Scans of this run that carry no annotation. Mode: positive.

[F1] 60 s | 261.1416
# Product m/z	rel. int.
132.1023	100
213.1138	82
244.1343	79
246.0565	75
198.1345	73
200.8807	70
242.9262	69
192.0500	64
199.1021	63
221.0330	63
200.9174	54
174.9894	52
197.0798	39

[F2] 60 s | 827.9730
# Product m/z	rel. int.
825.9657	100
827.9666	60
280.0954	17
333.1241	14
370.1261	13
788.9860	13
618.6484	13
824.5267	12
558.9670	12
661.2940	12
457.1373	11
693.9637	10
759.9559	10
540.9300	10
511.2857	10
600.4403	9
743.5162	9
696.0211	9
528.9080	9
549.8578	8
621.9792	8
695.9476	8
821.0046	8
478.9425	8
339.9729	7
824.7039	7
177.1600	7
753.1957	7
694.9556	6
534.0463	6
626.7878	6
823.0987	5
825.5270	4
825.6471	4
440.9862	4

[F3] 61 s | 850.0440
# Product m/z	rel. int.
807.9914	100
552.9699	49
850.0452	49
580.1385	42
771.9567	39
764.9726	39
365.1806	37
581.8365	36
668.1948	32
344.1281	31
755.4472	30
524.9426	29
792.4888	29
383.9554	27
717.9691	27
694.6773	26
739.1594	25
808.9998	25
640.9515	24
827.8955	24
788.9577	22
847.9368	22
657.2213	21
812.6738	21
842.0242	17
672.4816	15
800.6442	15
649.8292	14
682.0628	14
558.9761	12
680.0114	9
771.7687	9
750.2762	5

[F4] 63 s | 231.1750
# Product m/z	rel. int.
229.1191	100
229.0900	53
231.1718	50
229.1546	50
183.1117	45
184.0705	29
116.9619	28
151.0400	27
216.2014	26
113.9490	23
115.0329	23
116.0725	23
133.9461	23
156.9943	23
158.1134	23
164.9854	23
211.1080	23
229.2290	22
229.0061	20
211.0704	19
188.1346	18
213.0759	18
190.1105	18
128.9495	16
158.9603	15
195.0984	9

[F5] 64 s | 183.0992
# Product m/z	rel. int.
183.1006	100
181.0837	15
121.0642	15
153.0276	14
155.0777	12
161.9830	12
81.0814	12
143.9566	12
136.0827	11
165.0596	11
93.0553	10
147.0870	10
181.0081	10
110.9566	10
145.9308	10
163.9518	10
137.0945	9
149.0363	9
123.0724	8
181.1608	8
149.0922	7
85.9513	6
179.0589	6
82.0682	4
166.9133	2
178.8193	2

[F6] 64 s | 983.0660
# Product m/z	rel. int.
922.0007	100
961.8864	21
825.4524	20
737.4129	20
911.4845	19
813.9603	18
840.5062	18
882.0457	17
572.5327	16
884.1096	16
711.3192	15
805.8896	15
809.7982	15
943.9659	15
849.8499	15
460.9575	15
784.9327	15
661.8517	13
863.0234	13
902.6679	13
838.5515	13
878.4264	13
923.0273	12
944.0059	12
681.9225	11
774.0483	11
219.1051	11
256.9153	11
406.3999	11
923.1051	10
771.9722	10
923.3107	8
732.9343	8
924.0002	7
962.8433	7
725.8721	6

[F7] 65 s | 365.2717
# Product m/z	rel. int.
160.1368	100
277.1032	50
115.0970	49
146.0607	46
305.1100	34
307.1875	34
348.1862	33
198.1485	15
289.1060	11

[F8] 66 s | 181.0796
# Product m/z	rel. int.
96.0664	100
131.0006	100
106.8654	96
120.1319	92
124.0580	88
125.0341	88
119.0242	84
179.0403	84
139.9896	82
84.9689	80
119.0587	80
141.9792	76
97.9676	71
141.9579	55
155.0679	45

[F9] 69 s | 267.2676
# Product m/z	rel. int.
177.0103	100
125.1031	63
101.9871	57
265.1430	57
167.1088	52
215.9763	52
144.9924	48
221.0348	47
235.1208	45
205.0427	44
247.1472	42
229.1177	39
229.2231	39
246.9721	39
225.1169	38
185.8895	37
131.0006	36
247.1848	36
113.0607	34
209.0952	34
249.0845	31
195.0123	29
130.9232	24

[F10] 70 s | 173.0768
# Product m/z	rel. int.
173.0763	100
112.1147	63
128.9858	50
171.0264	49
115.0359	48
137.0246	48
148.9756	42
159.0733	39
114.0960	38
115.1034	37
153.0917	35
157.0941	35
158.1185	35

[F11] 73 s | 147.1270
# Product m/z	rel. int.
129.1149	100
147.1256	61
87.0247	60
137.0571	59
111.1022	55
127.0742	54
120.1100	50
111.0447	49
110.0069	41
100.9926	39
128.9789	35
138.0257	23
138.1239	22

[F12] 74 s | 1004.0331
# Product m/z	rel. int.
943.9879	100
944.9883	31
945.9933	17
367.9354	12
902.0222	11
943.6609	10
921.9719	9
719.6872	9
703.8973	8
922.0170	7
799.7717	7
188.7876	7
205.0027	6
819.1863	6
948.6315	6
645.5850	5
849.1190	5
515.8495	5
949.0116	5
815.5337	4
974.6179	4
946.8548	3
945.8141	3
947.1794	3
947.5714	3
234.9590	2
945.6060	2
324.0157	1
614.9562	1

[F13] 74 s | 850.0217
# Product m/z	rel. int.
807.9974	100
727.0145	41
783.8514	34
808.3207	31
801.5567	30
115.0308	30
748.8488	30
362.8304	29
739.0621	27
682.0421	26
587.3748	24
808.0662	23
662.1537	20
808.9885	20
847.9306	16
753.2773	12
834.3187	7

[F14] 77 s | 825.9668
# Product m/z	rel. int.
825.9704	100
680.4474	46
253.9542	45
297.0575	43
677.0256	43
321.9271	42
272.9277	41
469.9177	40
559.9271	40
113.0141	37
267.9044	37
315.8892	37
706.8307	37
823.0249	36
243.9073	35
254.9293	35
229.9256	33
317.8979	33
340.8908	33
465.9572	33
581.9290	33
713.9514	33
824.0294	33
434.5323	32
582.9364	32
260.1600	31
263.8986	31
437.9573	31
711.9562	31
228.9198	30
309.9785	30
357.9162	30
413.9569	30
648.8608	30
177.9900	29
443.1493	29

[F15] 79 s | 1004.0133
# Product m/z	rel. int.
943.9919	100
945.0002	26
868.2170	15
635.9434	13
418.7567	12
514.9144	12
696.7299	12
522.7336	11
543.1909	11
882.1049	11
233.0594	11
799.4116	10
511.6006	10
595.1270	10
808.0945	9
825.4125	9
342.8299	9
791.1226	9
945.9918	9
736.9969	8
937.1312	8
800.2052	8
320.7677	7
830.0329	7
921.9749	7
690.7963	6
946.7754	6
946.8856	5
951.5576	5
760.7075	4
700.8595	4
945.1656	4
297.2805	3
771.3654	3
948.0372	2
308.2361	2

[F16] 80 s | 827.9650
# Product m/z	rel. int.
825.9636	100
267.9989	55
317.0681	54
228.8917	52
247.8905	46
826.0822	43
581.9279	41
770.2327	41
339.9068	39
429.9316	38
336.8866	36
355.0074	36
449.9128	36
598.0580	36
288.9402	35
582.9236	35
228.9309	34
252.8866	34
583.9258	34
165.9454	33
693.9442	33
374.9272	32
234.9621	32
141.8844	31
469.9227	31
809.9682	31
467.9225	30
805.9180	30
455.0462	29
320.9103	27
296.9203	26
358.8913	26
470.9321	25
672.1979	25
759.8130	24
343.8772	23

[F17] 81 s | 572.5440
# Product m/z	rel. int.
526.5084	100
450.4900	46
526.9966	38
541.0134	37
545.9497	33
302.9414	27
522.7520	27
453.6974	26
552.2919	22
568.4642	19
524.4095	10
569.9550	10
569.7745	9
324.7399	5

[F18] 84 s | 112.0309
# Product m/z	rel. int.
112.0283	100
92.0082	80

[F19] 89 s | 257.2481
# Product m/z	rel. int.
239.1513	100
215.2047	54
133.0057	53
237.1236	50
181.0536	46
121.1022	44
238.1299	44
196.0390	42
139.9778	40
241.1427	39
144.1070	38
237.0961	36
153.0620	35
196.0919	34
237.1819	34
238.2251	33
240.1517	32
237.2432	31
107.0856	30
128.9857	29
203.2342	28
220.2140	26
167.1447	22
167.9072	20
133.0287	16
255.1162	15
187.0144	10
239.9822	9

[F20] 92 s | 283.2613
# Product m/z	rel. int.
223.0923	100
281.1420	64
182.1800	53
225.1150	46
247.1377	44
151.0131	41
264.1295	41
171.1408	40
247.2409	40
164.9880	38
223.0641	36
263.2440	35
265.0488	32
263.1375	31
149.1335	31
221.0299	31
250.9976	27
252.0170	27
256.2936	22
266.2554	18

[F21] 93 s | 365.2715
# Product m/z	rel. int.
199.1132	100
347.0358	85
309.1135	83
233.0654	77
151.0082	75
295.0440	75
306.2446	71
232.0760	60
265.9016	60
130.8798	52
311.9119	37
138.0725	31
160.1369	31
272.9276	31
317.8694	31
136.9081	27
137.8481	17

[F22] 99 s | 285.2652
# Product m/z	rel. int.
283.1880	100
164.9855	91
132.0116	89
243.2364	88
248.0772	86
107.0177	82
252.1593	77
99.0858	75
166.9828	71
223.0851	71
224.0938	71
235.2184	71
191.9891	68
257.0621	68
283.1477	64
107.0486	61
201.1883	59
107.0816	57
283.0841	54
139.1080	46
153.1311	46
178.0484	11

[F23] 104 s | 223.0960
# Product m/z	rel. int.
223.0958	100
171.1226	33
132.0984	31
191.0254	30
145.0834	27
193.0496	26
201.0048	26
203.0243	26
194.0297	23
167.0714	23
176.0993	22
196.1059	21
221.1216	21
141.9544	20
174.9893	20
183.9923	19
153.0104	17
182.9598	17
164.9675	11
125.1431	4

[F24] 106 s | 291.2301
# Product m/z	rel. int.
160.1322	100
146.1232	13
165.0577	12
161.1350	11
123.0433	11
87.9218	11
141.0417	10
160.0688	10
121.9293	10
289.1902	9
201.1233	9
102.0574	9
137.0525	9
144.0784	8
142.1215	8
152.9587	8
273.1447	8
239.1290	8
271.1913	8
86.0639	7
139.0376	7
157.0143	7
147.0363	6
273.2105	6
291.2314	6
144.1022	6
140.1074	5
133.0654	2

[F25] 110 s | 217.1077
# Product m/z	rel. int.
144.0801	100
184.1191	66
141.0535	65
141.0890	54
130.0592	53
174.9971	52
123.0790	51
173.1068	47
151.9684	46
98.9729	45
201.1176	44
199.1806	40
183.1029	36
131.9818	31

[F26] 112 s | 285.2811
# Product m/z	rel. int.
283.1499	100
257.1672	49
171.1017	44
223.0966	43
225.1167	43
158.1233	41
226.1120	40
237.1174	39
283.0940	39
193.9880	38
224.1026	38
112.0830	37
113.0585	36
126.9887	36
153.0694	35
264.9710	34
214.0035	33
147.0773	32
224.0013	29
285.2828	29
173.0099	28
243.2269	27
227.0107	21

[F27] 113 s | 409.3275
# Product m/z	rel. int.
409.3308	100
218.1751	31
247.0531	20
323.2351	17
407.1020	17
407.7286	17
298.0494	14
362.2050	14
393.1460	14
373.1603	14
185.9626	13
351.3010	13
335.3212	12
197.0573	10
243.8449	10
279.1267	10
320.0194	10

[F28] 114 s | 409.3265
# Product m/z	rel. int.
409.3255	100
200.1676	52
200.0184	37
347.2694	37
160.1371	34
368.1491	34
218.1722	33
237.1083	30
384.1971	30
291.1906	29
205.0739	29
237.7400	29
407.2387	29
389.2141	27
298.3485	26
347.1693	24
211.1254	22
391.0694	22
237.8228	21
172.8660	17
239.1813	15
397.0702	13
134.9568	4
313.9432	4

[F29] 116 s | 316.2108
# Product m/z	rel. int.
316.2083	100
186.0875	31
251.0859	31
259.1370	31
113.9426	28
242.9292	28
167.0701	26
265.1784	25
283.1041	23
252.9973	23
297.0815	22
181.0402	22
91.0562	21
268.9314	21
142.0669	20
216.1258	20
221.0831	20
229.0241	20
123.0812	20
195.0594	19
227.0078	18
279.2266	16
224.0222	15

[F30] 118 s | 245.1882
# Product m/z	rel. int.
243.1792	100
243.1205	76
187.0645	74
164.1991	73
243.1565	71
159.0281	69
224.2487	68
243.2266	66
132.0047	61
223.0672	61
172.1159	58
162.0007	55
179.1468	54
231.0706	54
213.1169	53
201.1233	48
202.0585	48
209.0889	45
112.0325	41
146.9929	41
181.9948	26
186.1554	12

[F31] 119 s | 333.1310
# Product m/z	rel. int.
167.0650	100
137.0604	95
271.0995	62
134.1235	58
193.0524	58
154.0880	54
123.0459	51
158.0709	51
142.9198	50
185.0574	47
297.0986	43
211.0589	39
165.0545	35
281.1387	34
207.0966	33
331.2237	30
170.0544	29
108.9575	25
158.1109	15
111.9988	6
208.1547	6
314.1866	6

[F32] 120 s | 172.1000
# Product m/z	rel. int.
156.1029	100
113.0332	66
116.0297	66
126.1648	61
156.1402	60
139.0446	53
141.9768	49
114.0893	43
131.9315	43
160.0990	40
146.9953	39
144.0975	17

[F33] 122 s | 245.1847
# Product m/z	rel. int.
245.1886	100
227.1427	91
243.0439	81
243.0843	77
136.0479	76
112.0767	74
187.1015	69
183.1025	67
202.9506	60
207.1739	60
127.0403	57
243.1712	56
161.1987	51
225.0779	51
222.9988	47
227.0977	44
227.0767	39
243.1463	36
140.1474	26
216.1312	24
226.0822	23
243.1184	21
210.1665	11

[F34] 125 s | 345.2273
# Product m/z	rel. int.
327.1984	100
185.0815	88
170.0674	74
133.0849	73
153.0551	68
177.1176	66
154.0619	65
147.0556	46
125.0571	42
131.0689	42
291.2858	41
163.0816	40
89.0563	38
95.0141	38
141.0347	38
221.1354	38
111.0426	37
193.0690	37
284.2908	34
328.2068	34
224.0045	33
110.0362	32
186.0876	32
190.0585	32
239.2429	32
195.0818	30
236.0677	30
242.9727	29
227.1728	29
231.1006	28
283.1708	28
305.1066	28
309.2012	27
311.2201	27
197.0546	26
181.0510	23

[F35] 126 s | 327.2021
# Product m/z	rel. int.
285.2938	100
264.1231	80
263.1602	71
307.9322	71
123.0482	70
134.1028	68
205.9812	65
209.1350	65
212.0953	65
268.1260	65
94.0659	64
325.1446	64
238.1207	62
267.1168	57
316.0307	57
133.0884	54
283.2817	51
266.9542	49
267.2629	49
293.1262	49
269.0294	43
286.2740	43
223.0999	41
290.1694	38
317.1602	36
280.1519	35
316.6961	33
177.0593	30
233.1597	23
309.1906	20
316.3279	17
207.0136	13

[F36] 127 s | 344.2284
# Product m/z	rel. int.
327.2021	100
185.0814	33
125.0616	27
328.2052	25
152.0886	20
161.8893	20
255.0209	19
218.1723	19
178.0245	18
110.0365	16
101.8785	16
139.0376	16
229.0272	15
283.2047	15
154.0619	15
239.1475	15
325.2707	15
283.1711	14
147.1039	14
186.0767	14
160.1267	13
200.0241	13
329.1477	13
193.0468	13
284.1666	13
227.9022	13
133.0882	12
221.1367	12
177.1123	12
205.1224	12
219.2141	12
308.1661	12
153.0596	11
269.2611	11
284.0861	11
100.9167	11

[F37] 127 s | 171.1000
# Product m/z	rel. int.
171.0982	100
140.0626	38
111.0237	30
155.1124	30
109.0988	28
151.0596	27
169.0502	23
126.0687	21
141.0464	21
102.0473	20
142.9769	19
124.9762	13
107.1001	8

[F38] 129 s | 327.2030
# Product m/z	rel. int.
325.1559	100
133.0850	95
168.9791	61
282.1807	59
176.9401	53
268.0267	49
137.0735	48
279.0571	48
154.9860	47
291.1668	47
103.0752	45
285.2736	44
282.0504	43
171.1070	42
249.2603	42
268.2563	41
121.0978	40
169.9557	40
239.1474	38
115.9547	37
165.0085	37
235.0475	37
309.1661	36
325.2671	36
280.1585	35
287.3018	35
303.0140	34
284.1263	33
237.2248	32
250.0778	31
177.1149	28
311.2621	28
286.2840	24
325.1235	23
313.1785	19
325.2312	19

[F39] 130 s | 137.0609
# Product m/z	rel. int.
137.0614	100
94.0428	62
98.9571	53
131.0051	53
92.0731	47
120.0468	44
121.0387	27
121.0672	26
121.9666	16
122.0396	16
116.0876	5

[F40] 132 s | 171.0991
# Product m/z	rel. int.
171.0988	100
133.0310	53
110.9755	46
132.8658	40
141.0914	40
169.0981	37
112.0262	34
169.0697	34
169.1240	20
115.9418	16

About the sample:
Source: Homo sapiens
Acquired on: maXis
Study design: Skin swabs from many body sites of two healthy volunteers were analysed by LC-MS/MS to map the molecular composition of the skin surface in 3D. Beauty products used by the subjects and blanks are also included.
Preparation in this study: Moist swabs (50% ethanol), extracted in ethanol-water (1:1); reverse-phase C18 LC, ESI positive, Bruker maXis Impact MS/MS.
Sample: material: skin swab; extract: ethanol-water (1:1); clinical group: healthy; method: electrospray ionization (positive), C18 reverse phase, maXis Impact
Study: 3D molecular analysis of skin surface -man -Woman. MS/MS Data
